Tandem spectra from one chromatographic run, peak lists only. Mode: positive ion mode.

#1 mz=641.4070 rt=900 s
++++ (over 60%) | 439.2256; 473.2152
+++ (25 to 60%) | 440.2343; 441.2277; 475.2147
++ (5 to 25%) | 224.0554; 427.2253; 428.2388; 429.2276; 442.2316; 474.2209; 476.2191
+ (up to 5%) | 170.0165; 199.0569; 210.0379; 211.0459; 223.0464; 225.0627; 226.0546; 264.0871; 277.0917; 278.1017; 279.1044; 280.1005; 290.1031; 292.1162; 306.1309; 331.1326; 332.1472; 334.1519; 385.1805; 412.2164; 414.2084; 430.2372; 437.2081

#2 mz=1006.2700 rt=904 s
++++ (over 60%) | 1006.2632
+ (up to 5%) | 1004.2662

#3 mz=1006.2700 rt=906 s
++++ (over 60%) | 1006.2635
+ (up to 5%) | 851.4943; 1004.2656

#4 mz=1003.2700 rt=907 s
++++ (over 60%) | 1003.2623
+ (up to 5%) | 848.4832; 849.4887; 850.4962

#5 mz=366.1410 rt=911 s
++++ (over 60%) | 170.0158; 171.0281
+++ (25 to 60%) | 93.0687; 107.0900; 147.0718; 171.0076; 197.0285; 223.0498; 225.0721; 326.9715; 332.1433
++ (5 to 25%) | 77.0406; 115.9571; 129.9695; 130.9937; 155.9896; 157.0006; 158.0142; 170.9863; 172.0162; 172.0395; 173.0296; 196.0264; 197.0487; 199.0639; 199.1374; 201.0566; 210.0449; 224.0523; 225.0410; 226.0527; 318.1381; 320.1515; 321.1559; 322.1593; 324.3337

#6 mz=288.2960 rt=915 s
++++ (over 60%) | 88.0805; 106.0886
+++ (25 to 60%) | 288.2992
++ (5 to 25%) | 68.0555; 70.0673; 151.1227; 204.0021; 244.2726
+ (up to 5%) | 62.0596; 83.0671; 85.0152; 86.0647; 89.0841; 93.0735; 95.0879; 101.0840; 102.0991; 107.1001; 118.8522; 121.9045; 129.0801; 144.0859; 188.1497; 199.0519; 202.1310; 202.9957; 228.1250; 248.2029; 250.9666; 251.0374; 270.2864; 286.2842

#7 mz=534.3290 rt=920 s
++++ (over 60%) | 332.1509
+++ (25 to 60%) | 334.1506; 366.1390
++ (5 to 25%) | 170.0167; 223.0474; 252.0875; 320.1509; 322.1517; 330.1353; 333.1536; 368.1394
+ (up to 5%) | 171.0223; 172.0164; 172.0359; 173.0221; 183.0276; 184.0254; 198.0415; 199.0489; 210.0395; 211.0455; 222.0464; 224.0569; 225.0457; 225.0727; 226.0567; 237.0628; 253.0952; 254.0957; 255.0955; 278.1014; 305.1390; 321.1558; 331.1400; 335.1550; 367.1438

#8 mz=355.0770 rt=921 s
++++ (over 60%) | 267.0048
+++ (25 to 60%) | 73.0504; 250.9785; 251.9758; 252.9560; 269.0014
++ (5 to 25%) | 62.0389; 81.0743; 83.0928; 99.0635; 103.9633; 148.0241; 148.1001; 193.9913; 207.0052; 207.9925; 210.0747; 222.9492; 223.9329; 224.9251; 240.9532; 252.1231; 254.9272; 254.9506; 267.9986; 280.8820; 343.2259
+ (up to 5%) | 75.0419; 180.9697; 207.0394; 220.1141; 225.0106; 225.9418; 270.9808; 285.0041; 286.0171

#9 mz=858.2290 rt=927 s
++++ (over 60%) | 858.2229
+ (up to 5%) | 643.4097; 644.4099; 645.4063; 655.3954; 689.3934; 689.4199; 690.3917; 691.4075; 856.2161

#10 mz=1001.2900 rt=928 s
++++ (over 60%) | 1001.2831
+ (up to 5%) | 693.4641; 806.0223; 848.4767; 849.4859; 999.7441

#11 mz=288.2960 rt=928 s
++++ (over 60%) | 88.0806; 106.0908
+++ (25 to 60%) | 107.0937
++ (5 to 25%) | 64.9332; 70.0673; 85.1009; 87.0662; 90.0808; 102.0969; 108.0904; 126.9659; 148.0971; 151.0333; 167.0787; 174.0316; 188.1097; 191.0897; 201.9692; 205.0229; 249.0037; 250.9698; 250.9860; 252.9513; 270.2805; 270.3048; 271.2874
+ (up to 5%) | 71.0874

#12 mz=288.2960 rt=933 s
++++ (over 60%) | 88.0791; 106.0899
+++ (25 to 60%) | 288.2985
++ (5 to 25%) | 70.0644; 70.0707; 71.0911; 89.0857; 90.0877; 102.0965; 212.0783; 270.2850
+ (up to 5%) | 68.0519; 71.0844; 85.0995; 102.1338; 103.0918; 104.0761; 108.0713; 133.0143; 139.1674; 145.0135; 176.9759; 199.9730; 226.2646; 248.0773; 248.9843; 250.9615; 250.9736; 270.2471; 277.0687

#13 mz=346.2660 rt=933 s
++++ (over 60%) | 346.2641
+++ (25 to 60%) | 149.0336; 162.0419
++ (5 to 25%) | 150.0408
+ (up to 5%) | 109.0144; 117.0610; 136.0247; 148.0267; 151.0298; 163.0457; 164.0367; 176.0571; 204.0885; 218.1075; 246.1402; 268.0733

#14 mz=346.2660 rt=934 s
++++ (over 60%) | 346.2642
+++ (25 to 60%) | 149.0340; 162.0419
++ (5 to 25%) | 150.0398
+ (up to 5%) | 108.0079; 109.0157; 117.0631; 130.0672; 136.0243; 148.0251; 151.0289; 163.0473; 164.0418; 176.0583; 232.1186

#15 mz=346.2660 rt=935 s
++++ (over 60%) | 346.2644
+++ (25 to 60%) | 149.0343; 162.0421
++ (5 to 25%) | 150.0396
+ (up to 5%) | 108.0079; 109.0150; 117.0610; 136.0269; 148.0244; 151.0272; 151.0425; 163.0467; 164.0387; 176.0585; 178.0693; 232.1264

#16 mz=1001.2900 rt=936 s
++++ (over 60%) | 1001.2848
+ (up to 5%) | 1000.2524; 1001.7327

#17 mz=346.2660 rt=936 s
++++ (over 60%) | 346.2642
+++ (25 to 60%) | 149.0336; 162.0413
++ (5 to 25%) | 150.0406
+ (up to 5%) | 108.0070; 109.0146; 117.0618; 136.0252; 148.0255; 151.0204; 151.0350; 163.0469; 163.0575; 164.0418; 176.0568; 218.1073; 246.1377; 274.1653

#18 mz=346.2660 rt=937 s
++++ (over 60%) | 346.2638
+++ (25 to 60%) | 149.0341; 162.0418
++ (5 to 25%) | 150.0396
+ (up to 5%) | 109.0164; 117.0611; 121.0125; 136.0245; 148.0264; 151.0296; 163.0498; 164.0391; 176.0574; 178.0737; 210.0161; 218.1035; 232.1237; 246.1388

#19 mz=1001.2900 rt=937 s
++++ (over 60%) | 1001.2836
+ (up to 5%) | 999.7410

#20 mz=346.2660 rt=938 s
++++ (over 60%) | 346.2639
+++ (25 to 60%) | 149.0337
++ (5 to 25%) | 150.0399; 162.0417
+ (up to 5%) | 94.0659; 109.0135; 117.0609; 119.0914; 130.0671; 136.0251; 148.0269; 151.0295; 158.9755; 163.0457; 176.0588; 204.0867; 216.1046; 227.0415; 260.1568; 268.0721; 271.0031; 289.0998

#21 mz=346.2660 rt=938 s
++++ (over 60%) | 346.2650
+++ (25 to 60%) | 149.0338; 162.0420
++ (5 to 25%) | 148.0257; 150.0391
+ (up to 5%) | 80.0556; 106.0654; 107.0635; 109.0148; 110.0180; 117.0622; 119.0932; 124.0207; 127.9613; 136.0264; 162.1219; 163.0456; 164.0516; 176.0528; 176.0674; 177.0649; 178.0713; 183.0949; 186.1264; 210.0115; 211.0104; 227.0418; 242.2044; 246.1438; 256.9315; 268.0797; 274.1786; 288.1846; 290.1769; 309.0882; 333.7049

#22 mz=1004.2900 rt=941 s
++++ (over 60%) | 1004.2825
+ (up to 5%) | 850.4812

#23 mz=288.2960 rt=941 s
++++ (over 60%) | 88.0788; 106.0859; 288.2956
++ (5 to 25%) | 70.0660; 70.0746; 71.0739; 71.0876; 72.0864; 85.0996; 86.0555; 102.1014; 103.0915; 107.0933; 115.0576; 141.0747; 145.0179; 151.0677; 157.1189; 159.1265; 234.0249; 270.2889; 271.2933
+ (up to 5%) | 100.0765; 103.1007; 126.0461; 134.9821; 192.1269; 221.1440; 244.2645; 274.2651

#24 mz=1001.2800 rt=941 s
++++ (over 60%) | 1001.2836
+ (up to 5%) | 999.7180

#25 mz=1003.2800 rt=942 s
++++ (over 60%) | 1003.2829
+ (up to 5%) | 850.5345; 851.5581; 1001.2831

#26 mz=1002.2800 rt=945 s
++++ (over 60%) | 1002.2837
+ (up to 5%) | 121.1109; 689.5161; 1000.6003; 1000.7361

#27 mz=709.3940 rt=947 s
++++ (over 60%) | 236.0644; 471.3102; 473.3033; 669.3492
+++ (25 to 60%) | 89.9442; 107.0960; 200.0638; 212.0183; 265.1103; 266.1098; 280.2606; 370.2078; 388.2123; 389.2892; 416.3229; 473.3246; 474.3169; 548.3153; 551.3445; 560.2497; 612.3248; 625.3096; 653.2630; 655.1875; 656.2322; 677.4775; 707.6019
++ (5 to 25%) | 140.1466; 175.1179; 355.8163; 530.2861; 547.3655; 560.3731; 607.3148; 607.9489; 671.3895

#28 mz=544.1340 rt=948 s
++++ (over 60%) | 543.1310
+++ (25 to 60%) | 544.1310

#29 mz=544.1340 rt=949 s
++++ (over 60%) | 543.1315; 544.1307

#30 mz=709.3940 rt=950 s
++++ (over 60%) | 210.0251; 514.3141
+++ (25 to 60%) | 179.9973; 292.0864; 337.1628; 450.3014; 468.5413; 485.3016; 495.3173; 544.2769; 562.7951; 570.4087; 604.4142; 639.4420; 669.3214
++ (5 to 25%) | 79.0564; 111.1180; 119.0935; 121.0450; 146.0133; 147.1263; 176.1141; 223.0793; 244.1222; 257.2420; 291.2175; 383.1567; 388.2992; 441.2287; 446.2812; 457.2422; 471.3125; 482.3146; 506.3448; 519.2663; 590.4307

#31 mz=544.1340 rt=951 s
++++ (over 60%) | 543.1301
+++ (25 to 60%) | 544.1301

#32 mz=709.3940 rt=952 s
++++ (over 60%) | 80.0509; 133.0922; 135.1199; 211.0442; 308.1854; 325.1019; 369.3426; 374.1639; 424.0943; 526.2823
+++ (25 to 60%) | 83.0951; 85.0321; 88.0197; 96.0821; 111.1158; 123.0466; 123.1243; 156.1075; 176.1097; 188.1155; 237.0625; 238.0492; 279.2336; 323.2957; 328.1879; 335.2717; 356.2500; 399.2281; 417.4429; 442.2460; 575.7433; 617.3350; 669.3043

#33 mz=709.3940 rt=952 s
++++ (over 60%) | 164.0146; 168.1159; 427.2426; 482.2882; 494.2940; 496.3026
+++ (25 to 60%) | 161.0918; 166.1756; 176.1227; 191.1452; 219.0720; 236.1283; 267.1294; 275.2804; 287.8759; 314.1635; 335.1527; 374.1265; 376.1817; 441.2433; 459.6651; 471.3093; 502.3302; 532.0602; 544.2513; 546.7917; 546.9134; 549.3277; 560.8729; 594.8560; 603.3106; 634.3468; 664.7786; 678.6671; 707.3640; 709.4025

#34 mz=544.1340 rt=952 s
++++ (over 60%) | 543.1309
+++ (25 to 60%) | 544.1316

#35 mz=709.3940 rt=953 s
++++ (over 60%) | 112.0846; 121.1045; 223.0401; 322.3466; 334.8757; 347.8909; 418.2008; 438.3736; 505.5689; 603.3474
+++ (25 to 60%) | 107.0870; 176.1031; 176.1156; 201.1610; 248.1860; 252.2042; 256.0551; 273.2590; 287.2706; 310.3231; 356.1595; 387.1928; 409.2609; 411.2629; 415.3528; 428.0631; 443.3705; 447.2516; 447.3433; 483.2828; 604.3768; 618.3282; 624.2859; 667.5023; 676.4391; 677.5262

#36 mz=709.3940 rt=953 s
++++ (over 60%) | 484.2501
+++ (25 to 60%) | 310.3205; 339.3035; 701.8134
++ (5 to 25%) | 83.0895; 93.0711; 105.0772; 110.0881; 119.0881; 138.1276; 140.1469; 147.1190; 148.1278; 149.1357; 158.1006; 163.1228; 174.1351; 175.9966; 176.1056; 176.1161; 192.0305; 217.0406; 255.0758; 333.1462; 403.1433; 417.2662; 453.3936; 472.3157; 473.3427; 482.2747; 484.3078; 505.2356; 523.2929; 565.2905; 590.7814; 669.9527

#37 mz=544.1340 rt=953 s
++++ (over 60%) | 544.1303
+ (up to 5%) | 505.1285; 538.5142

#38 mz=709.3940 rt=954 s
++++ (over 60%) | 147.1127; 147.1242; 254.0679; 332.1250; 482.2912
+++ (25 to 60%) | 117.0603; 158.1061; 162.0302; 176.1157; 178.1182; 214.0485; 225.0565; 277.0695; 321.1643; 334.1551; 350.1079; 429.3698; 436.3014; 471.2998; 495.2668; 499.4048; 514.2807; 595.3240; 604.4081; 659.4413; 666.4686; 707.3334
++ (5 to 25%) | 107.0938; 175.1341; 179.9936; 284.2655; 336.1725; 369.3690; 474.3186; 632.3239; 639.3375

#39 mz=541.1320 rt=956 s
++++ (over 60%) | 541.1332
+ (up to 5%) | 541.2816

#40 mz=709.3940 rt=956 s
++++ (over 60%) | 197.0332; 399.2851
+++ (25 to 60%) | 93.0702; 122.1566; 134.0999; 147.0735; 147.0967; 159.1190; 161.1378; 164.0114; 177.1193; 182.0115; 227.2151; 241.0901; 243.0608; 262.2546; 343.2643; 369.3502; 376.7673; 393.2321; 399.2241; 403.2735; 472.3174; 474.3180; 482.2969; 492.2651; 529.3063; 550.3961; 586.3344; 602.0189; 604.4064; 633.3264; 635.3263; 681.3748; 707.4683

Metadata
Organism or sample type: Bacillus velezensis and Burkholderia glumae
MS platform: Xevo G2 Q-Tof
Preparation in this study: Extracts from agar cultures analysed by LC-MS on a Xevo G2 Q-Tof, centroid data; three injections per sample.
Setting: interaction zone
Treatment: co-culture with B. glumae
Data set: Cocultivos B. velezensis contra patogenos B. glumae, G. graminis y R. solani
